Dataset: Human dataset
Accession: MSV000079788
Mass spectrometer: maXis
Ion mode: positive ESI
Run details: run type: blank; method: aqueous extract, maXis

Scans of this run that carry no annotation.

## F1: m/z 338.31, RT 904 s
93.06 30
95.08 38
97.06 51
97.09 44
100.06 51
107.08 68
111.07 77
111.11 58
114.08 59
121.09 100
122.09 33
125.09 30
135.10 83
139.10 42
149.12 57
163.13 45
167.12 27
170.14 35
198.17 27
296.30 43
321.28 28
338.31 98

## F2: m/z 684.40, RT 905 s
117.08 2
133.07 4
141.15 2
177.09 3
185.13 2
188.09 3
199.08 2
221.12 2
257.22 1
265.17 1
286.18 2
387.20 1
389.17 2
639.69 3
640.04 2
679.39 2
682.06 3
682.41 7
682.73 4
684.05 14
684.40 100
684.73 2

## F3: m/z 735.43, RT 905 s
117.08 3
124.07 2
133.07 5
141.15 3
166.07 3
171.16 2
199.07 3
199.18 4
205.13 2
215.18 3
233.15 2
250.16 3
258.22 2
309.18 2
387.20 2
688.39 2
732.08 15
732.41 21
732.74 16
733.08 7
733.46 5
735.43 100

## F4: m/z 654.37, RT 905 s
117.08 5
133.07 11
141.15 5
151.57 4
177.09 11
199.08 6
199.18 5
205.12 5
228.15 7
250.16 5
301.69 5
329.16 4
331.17 6
345.20 4
373.18 6
447.24 5
605.67 5
621.36 6
651.40 4
654.03 95
654.37 100
654.70 71

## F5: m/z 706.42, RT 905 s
117.08 2
133.07 3
141.15 3
144.06 2
168.09 2
177.09 3
199.18 3
279.18 2
373.18 3
621.36 2
654.38 2
663.38 2
679.39 2
702.73 16
703.06 18
703.40 25
703.46 16
703.73 15
704.06 7
704.46 11
706.42 100
706.74 8

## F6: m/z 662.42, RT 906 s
117.09 3
133.08 4
141.16 2
144.07 2
177.11 3
199.08 4
257.24 2
311.28 2
331.19 2
387.22 2
487.31 2
620.70 2
639.39 3
639.71 3
640.06 4
659.08 5
659.41 2
659.47 19
659.75 2
660.48 11
662.42 100
662.75 3

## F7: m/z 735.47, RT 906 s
103.07 2
117.09 3
133.08 7
166.08 3
177.10 3
184.07 2
188.09 3
199.08 2
221.15 3
373.20 3
688.08 4
688.42 3
731.77 5
732.11 5
732.44 18
732.52 3
732.78 9
733.11 7
733.45 4
733.50 8
735.47 100
735.79 3

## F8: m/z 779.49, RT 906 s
117.08 6
133.08 4
141.16 4
177.10 5
199.08 2
199.20 2
221.15 3
243.22 2
249.16 2
250.17 4
294.19 3
301.20 3
309.20 2
323.21 3
323.71 2
337.23 3
623.32 2
713.46 3
776.53 2
777.52 3
779.49 100
779.83 3

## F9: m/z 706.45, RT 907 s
103.07 2
117.09 5
141.16 2
165.09 2
168.10 3
177.10 3
199.09 3
199.19 5
205.13 2
229.20 2
265.17 2
323.21 2
417.22 3
702.76 17
703.09 14
703.43 21
703.50 23
703.76 10
704.10 5
704.50 14
706.45 100
706.77 7

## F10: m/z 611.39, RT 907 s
117.08 2
124.07 4
133.08 5
134.08 2
141.16 2
177.10 3
215.19 2
219.07 2
229.20 2
247.03 2
272.18 2
590.70 2
591.03 3
600.83 2
609.38 5
609.71 5
611.04 7
611.12 2
611.39 100
611.49 6

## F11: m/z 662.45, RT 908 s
117.09 3
133.08 3
141.16 2
177.11 3
199.09 2
199.21 2
215.20 2
229.21 2
303.17 2
387.23 2
615.41 2
639.42 2
639.75 3
640.07 3
658.76 2
659.09 5
659.44 4
659.50 5
659.77 2
660.50 5
662.45 100
662.77 3

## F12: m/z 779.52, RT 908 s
117.09 3
133.09 3
141.16 4
161.11 2
171.17 2
173.09 2
177.11 2
199.09 2
199.20 3
294.20 3
331.21 2
389.25 2
445.27 2
489.29 2
565.31 4
713.49 3
732.48 2
737.15 4
777.56 4
779.52 100
779.67 2
779.85 2

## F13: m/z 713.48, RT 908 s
117.09 4
133.08 3
141.16 3
175.13 3
177.11 5
199.09 2
205.14 2
215.19 2
221.16 2
228.17 2
317.19 2
329.31 2
373.22 2
679.45 3
688.44 3
688.78 3
711.14 2
711.50 5
713.13 3
713.48 100
713.58 3
713.80 2

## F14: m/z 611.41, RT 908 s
117.09 2
133.08 3
141.16 2
171.17 1
177.11 2
199.20 2
249.02 2
279.70 2
363.14 2
419.22 2
439.27 2
563.38 1
609.40 4
609.49 2
609.74 3
611.06 6
611.42 100
611.51 8

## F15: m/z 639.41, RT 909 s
117.09 8
133.09 11
141.16 6
144.07 6
147.10 7
175.13 6
177.11 8
191.13 6
199.21 6
213.10 6
228.17 6
273.24 6
315.74 6
331.20 6
373.21 7
471.31 8
621.41 8
637.41 8
639.09 9
639.41 100
639.49 8
639.75 95

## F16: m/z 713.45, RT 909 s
102.06 2
117.09 3
124.08 2
133.08 3
141.16 2
144.07 2
147.09 2
161.11 2
177.10 2
178.11 2
191.12 2
199.08 2
205.13 2
215.19 3
233.16 2
257.23 2
375.22 2
679.43 2
688.75 3
711.47 5
713.45 100
713.54 6

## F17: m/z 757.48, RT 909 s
117.08 2
133.08 4
141.16 5
177.10 3
199.20 4
221.15 3
243.67 3
257.24 3
273.15 2
294.19 2
308.21 2
317.18 2
403.21 2
563.34 2
579.31 2
736.78 5
737.10 3
737.45 3
755.48 4
755.80 2
757.12 2
757.48 100

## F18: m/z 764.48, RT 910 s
124.08 3
133.08 5
141.16 3
146.08 3
171.17 5
175.12 3
177.11 3
199.20 5
215.19 3
221.15 3
229.20 3
233.16 3
235.67 3
250.16 4
272.68 3
373.20 3
374.25 3
445.26 3
761.53 10
762.53 9
764.27 3
764.49 100

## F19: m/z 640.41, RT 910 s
117.08 4
133.08 4
141.16 4
175.13 3
177.10 3
199.08 2
203.08 2
233.16 2
331.20 2
359.19 3
387.21 4
431.24 2
433.21 2
445.25 3
459.27 3
591.35 2
637.40 2
638.39 3
638.73 2
640.06 16
640.41 100
640.73 4

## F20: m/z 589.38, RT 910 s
133.08 4
142.16 2
147.03 2
160.04 2
174.00 2
174.06 2
175.13 2
177.10 4
178.10 3
229.20 3
273.23 3
331.19 3
343.19 2
387.21 2
389.23 3
417.23 3
488.29 2
505.32 3
586.40 2
587.42 7
589.38 100
589.76 2

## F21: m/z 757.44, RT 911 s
95.91 4
117.08 3
133.07 3
141.15 7
147.09 3
166.07 4
177.09 6
199.07 2
301.19 2
316.19 3
317.16 3
387.19 2
431.22 3
519.26 2
691.40 4
736.76 5
737.41 3
737.75 4
755.44 6
755.77 3
757.08 3
757.44 100

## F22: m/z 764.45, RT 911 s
117.08 3
131.09 3
133.07 4
141.15 5
145.11 3
171.16 5
177.09 5
199.07 3
199.18 3
215.18 4
221.14 4
257.22 3
265.16 2
273.21 3
387.20 3
679.39 3
722.07 3
722.40 4
761.49 8
762.50 14
764.45 100
764.77 5

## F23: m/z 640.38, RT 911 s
117.08 4
131.09 2
133.07 5
144.06 2
166.07 2
171.16 2
177.09 4
199.07 2
199.18 3
247.02 2
257.10 2
323.70 2
387.19 2
621.35 2
622.37 2
637.48 3
637.86 2
638.04 2
638.38 2
638.84 2
640.02 6
640.38 100

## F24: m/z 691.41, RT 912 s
117.08 4
124.07 2
133.07 5
142.08 2
161.10 2
166.07 3
175.11 3
188.09 2
247.03 2
257.22 2
264.18 3
417.21 2
668.06 2
688.05 8
688.38 13
688.72 10
689.06 4
689.39 2
689.43 4
689.88 3
691.41 100
691.75 3

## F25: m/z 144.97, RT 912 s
46.68 3
51.39 2
57.69 3
80.65 2
88.09 3
88.41 3
90.92 4
95.91 2
103.95 57
104.95 4
105.94 25
109.70 3
120.04 3
120.15 3
121.72 2
121.95 100
122.96 12
123.95 47
123.98 3
131.95 64
132.95 3
133.95 42

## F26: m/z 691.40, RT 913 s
103.06 4
117.08 3
133.07 5
141.15 4
144.06 2
147.09 2
177.09 6
206.14 3
221.14 4
228.14 3
273.21 3
401.21 3
489.23 2
644.03 2
644.36 3
673.35 2
688.04 4
688.37 11
688.71 11
689.05 3
689.43 3
691.40 100

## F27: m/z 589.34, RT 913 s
117.08 4
133.07 5
161.10 2
162.98 3
165.11 2
171.15 4
177.10 4
191.00 4
191.11 3
203.06 3
229.19 3
251.01 2
279.05 3
317.15 3
361.17 2
390.21 2
505.27 3
585.65 3
585.99 4
586.32 3
587.38 13
589.34 100

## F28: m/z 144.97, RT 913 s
47.75 4
64.66 4
89.64 3
99.15 3
101.75 3
101.88 3
103.90 3
103.94 81
104.95 3
105.94 25
108.08 3
115.93 4
116.96 4
119.43 3
121.95 100
122.96 6
123.95 65
131.90 3
131.95 99
132.95 10
133.94 53
144.96 3

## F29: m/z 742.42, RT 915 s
117.08 3
130.96 3
133.07 5
141.15 6
157.14 3
177.09 3
191.11 2
199.18 4
215.17 3
231.08 2
233.15 4
257.21 3
280.67 3
293.18 3
323.19 2
445.23 4
717.07 2
722.70 2
742.06 5
742.42 100
742.59 3
742.75 2

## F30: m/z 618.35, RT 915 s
133.07 4
177.09 7
235.15 4
248.95 5
269.90 5
287.91 4
289.91 5
323.18 4
329.91 5
331.91 6
351.92 9
353.91 4
373.92 5
393.92 10
413.93 5
415.92 5
455.93 9
475.94 12
477.93 18
539.94 49
557.95 18
618.35 100

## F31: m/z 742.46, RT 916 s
97.06 3
117.08 4
129.08 3
133.08 8
141.15 3
171.16 6
177.10 3
199.08 4
199.19 3
235.16 3
243.16 3
243.22 5
273.22 4
387.22 3
395.28 3
677.41 3
722.41 4
740.79 3
742.11 6
742.32 3
742.46 100
742.56 3

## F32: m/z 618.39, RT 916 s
103.07 4
133.07 4
244.12 5
269.91 4
289.92 4
289.98 5
331.93 10
349.94 4
351.93 6
353.93 5
359.18 4
393.94 11
413.95 7
415.94 11
455.95 21
457.95 5
475.96 16
477.95 27
539.97 60
557.97 15
595.69 7
618.39 100

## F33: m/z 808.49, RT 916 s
117.08 10
133.08 6
177.10 6
188.09 5
199.08 5
199.19 7
205.12 4
250.67 5
257.17 5
279.19 5
294.19 4
308.21 5
331.18 4
417.22 6
582.33 4
623.30 4
742.45 4
786.14 5
805.14 10
805.54 10
806.54 6
808.50 100

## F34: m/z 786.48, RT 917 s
117.08 4
124.07 4
141.15 13
144.07 4
151.08 5
157.08 4
166.08 4
177.10 7
191.11 5
199.19 5
243.16 6
265.17 4
272.17 7
279.18 4
294.18 4
304.07 4
317.21 4
417.21 5
579.29 5
784.81 4
786.12 8
786.48 100

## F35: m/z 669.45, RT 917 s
103.07 4
117.09 7
133.08 6
141.16 7
175.06 5
199.20 5
227.17 5
243.22 5
247.05 5
311.29 7
317.18 6
331.20 4
375.19 4
507.40 6
540.00 5
622.01 23
623.02 5
667.43 5
667.77 5
669.10 8
669.45 100
669.55 4

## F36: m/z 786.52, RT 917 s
117.09 6
133.08 11
141.16 9
175.13 5
177.11 11
199.20 8
209.11 4
228.17 5
243.17 5
250.18 8
264.20 6
287.25 4
345.18 4
433.23 5
521.27 4
579.32 6
737.49 5
740.80 4
784.53 5
784.85 7
786.17 6
786.52 100

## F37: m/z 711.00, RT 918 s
117.09 30
133.08 56
141.16 36
147.10 27
177.11 41
192.94 23
199.09 37
221.13 28
235.15 23
243.22 30
272.19 30
272.69 27
303.17 25
316.22 34
359.19 29
365.14 23
668.09 23
707.45 50
707.79 75
708.13 100
708.47 48
709.11 23

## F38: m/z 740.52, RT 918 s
117.09 52
133.08 70
142.16 48
147.10 64
166.09 53
171.17 89
175.13 67
177.11 100
187.11 43
215.20 66
221.14 46
243.16 47
309.20 46
343.20 49
359.20 43
401.24 53
445.26 63
489.30 44
736.81 54
737.01 44
737.48 44
740.82 78

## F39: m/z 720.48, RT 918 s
117.09 4
133.08 8
141.16 9
144.07 4
147.10 4
175.13 5
177.11 11
189.02 5
199.20 4
244.23 4
287.25 4
313.09 4
331.20 6
363.13 4
373.20 4
387.23 4
447.30 4
485.35 4
717.15 6
717.52 6
717.79 6
720.48 100

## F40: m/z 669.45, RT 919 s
102.06 7
103.08 5
117.09 6
133.08 13
144.07 7
177.11 7
189.02 7
221.13 6
250.18 8
311.29 6
312.29 5
339.22 9
357.22 8
508.40 5
622.02 38
623.02 8
667.43 8
667.77 9
669.10 5
669.45 100
669.53 7
669.76 5

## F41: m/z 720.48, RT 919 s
117.09 10
141.16 11
175.13 5
177.11 17
199.09 6
210.11 6
215.19 7
233.16 7
243.23 5
265.19 5
271.17 5
315.23 6
359.20 6
431.26 6
445.28 5
679.44 7
703.41 5
716.81 6
717.53 7
718.54 7
720.38 6
720.49 100

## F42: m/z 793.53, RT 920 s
124.08 6
133.08 6
141.16 7
144.07 5
147.09 12
161.11 9
177.11 7
229.22 6
257.25 7
258.25 6
301.28 5
315.22 5
329.19 6
399.76 5
431.25 10
465.84 5
487.32 5
532.92 5
709.09 5
750.15 5
790.51 10
793.53 100

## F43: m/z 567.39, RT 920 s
130.98 9
133.08 8
145.04 6
149.13 8
158.00 6
174.98 7
177.11 10
189.01 6
196.07 7
339.09 6
361.21 7
457.92 6
475.26 7
495.26 6
503.58 6
505.29 6
505.32 7
564.84 7
565.37 9
567.30 6
567.39 100
567.48 18

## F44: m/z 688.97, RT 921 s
117.08 51
133.08 100
141.16 56
171.17 45
175.13 39
177.11 59
191.12 40
199.09 38
205.13 40
219.15 40
228.16 38
265.18 37
294.20 48
315.16 37
331.15 42
373.22 65
401.23 38
403.21 50
475.27 49
671.42 37
679.43 62
687.42 55

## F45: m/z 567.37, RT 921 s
116.61 4
130.98 4
175.06 4
177.11 6
182.56 5
189.01 6
199.19 5
217.12 4
246.03 4
273.16 4
329.17 5
332.19 7
361.12 5
373.48 4
431.25 4
544.36 4
562.38 5
565.35 4
565.43 4
567.04 4
567.37 100
567.47 16

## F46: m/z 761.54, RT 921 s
117.08 9
133.08 10
141.15 13
144.07 10
171.17 6
185.18 7
199.15 6
199.20 6
205.13 6
221.15 5
239.12 6
243.17 6
265.18 7
272.18 6
287.20 6
303.16 6
719.89 6
737.90 9
739.89 8
757.98 5
761.47 6
761.54 100

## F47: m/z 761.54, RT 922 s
133.08 6
141.16 4
142.09 5
146.09 5
171.17 4
175.12 4
228.66 4
243.22 4
250.17 5
317.18 5
359.19 4
393.19 4
564.64 4
593.33 4
602.00 4
691.45 4
719.89 6
721.89 10
723.89 4
739.90 6
741.88 5
761.55 100

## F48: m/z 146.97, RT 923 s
51.32 5
54.22 5
58.75 5
76.05 5
100.81 4
102.41 4
103.95 76
104.95 7
105.95 33
112.95 5
113.43 6
121.64 5
121.96 100
122.97 5
123.96 68
124.96 6
130.96 4
131.83 5
131.96 70
132.95 8
133.95 38
134.95 4

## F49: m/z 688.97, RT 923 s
117.09 37
133.08 100
135.10 25
141.16 42
144.07 33
166.08 35
173.09 38
175.13 34
177.10 59
199.09 44
199.20 27
210.09 32
210.11 24
227.12 31
231.14 26
257.24 34
336.78 39
438.34 25
453.33 24
563.35 34
668.12 26
686.01 24

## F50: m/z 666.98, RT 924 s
117.09 6
133.08 10
142.11 5
175.10 5
177.11 9
189.08 5
191.13 6
199.21 9
204.11 5
205.14 6
216.21 6
217.86 5
219.15 6
298.50 5
311.29 6
317.20 5
385.24 5
540.00 12
622.03 100
623.03 11
663.46 5
664.10 13

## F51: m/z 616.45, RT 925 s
99.12 28
117.09 29
133.08 39
161.12 31
177.11 53
227.13 37
243.13 30
243.16 27
247.06 34
264.07 28
321.11 28
331.20 51
359.21 39
363.13 30
407.18 28
417.25 28
505.33 31
586.69 27
610.33 28
614.46 51
614.74 100
614.80 26

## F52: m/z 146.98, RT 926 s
54.21 7
89.32 6
89.94 7
90.45 7
93.86 6
101.46 6
103.95 75
104.96 9
105.95 56
106.90 6
112.96 14
113.96 5
121.97 100
122.97 11
123.96 66
131.96 72
131.98 6
132.07 6
132.96 10
133.96 46
134.96 9
147.09 5

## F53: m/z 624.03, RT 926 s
289.94 1
291.94 1
331.95 2
351.96 1
393.97 3
413.97 3
415.97 2
455.99 3
457.98 1
475.99 4
477.99 6
540.01 11
541.01 2
558.02 4
622.03 100
624.03 3

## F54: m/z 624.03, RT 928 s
289.94 1
331.95 2
351.96 2
352.94 1
393.97 3
413.98 2
415.97 2
455.99 3
457.98 1
475.99 4
477.99 5
540.00 14
541.01 2
558.02 5
622.03 100
624.03 2

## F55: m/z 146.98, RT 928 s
61.76 6
70.77 6
74.53 6
79.13 6
85.13 5
95.95 6
96.96 10
97.97 5
99.91 8
103.96 83
105.95 73
112.27 5
112.96 14
121.97 100
122.97 18
123.96 77
124.97 11
125.84 6
130.97 6
131.96 80
132.06 5
133.96 48

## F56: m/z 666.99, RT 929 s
102.07 6
133.09 9
144.08 12
145.09 6
147.19 6
150.73 6
177.11 6
196.08 7
219.16 8
243.16 7
246.05 9
251.82 6
289.14 6
333.87 6
357.17 6
459.29 7
478.67 6
558.02 6
622.03 100
623.03 17
623.59 6
664.45 10

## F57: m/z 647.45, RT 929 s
59.78 15
117.09 15
118.52 14
133.09 38
138.03 21
146.09 14
155.10 17
161.55 14
163.58 19
177.16 14
199.21 18
220.97 17
243.12 16
245.15 14
306.20 17
307.08 25
308.81 18
309.11 15
581.39 14
600.41 15
645.49 20
647.45 100

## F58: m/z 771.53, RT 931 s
63.14 13
113.13 13
139.15 13
151.08 13
165.61 16
168.11 13
177.11 13
210.09 14
211.08 13
221.16 22
222.10 14
260.02 14
299.32 14
339.20 17
445.27 22
472.69 16
561.68 16
631.66 13
685.95 21
687.95 13
769.51 14
771.53 100

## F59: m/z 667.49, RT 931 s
117.09 6
136.80 6
144.07 6
146.54 6
177.11 9
197.08 6
199.20 6
243.18 6
263.61 6
312.30 6
340.23 7
380.98 6
413.97 6
433.77 6
540.00 14
622.03 100
623.03 18
623.16 6
624.04 7
634.92 6
665.13 6
667.44 7

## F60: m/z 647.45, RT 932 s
133.09 12
144.58 11
149.09 12
165.10 13
168.55 13
170.55 12
173.56 13
196.08 13
206.03 15
216.62 12
235.18 17
272.70 12
287.08 11
430.18 13
448.76 12
496.34 12
572.18 13
622.03 14
644.01 13
644.77 12
647.45 100
647.51 16
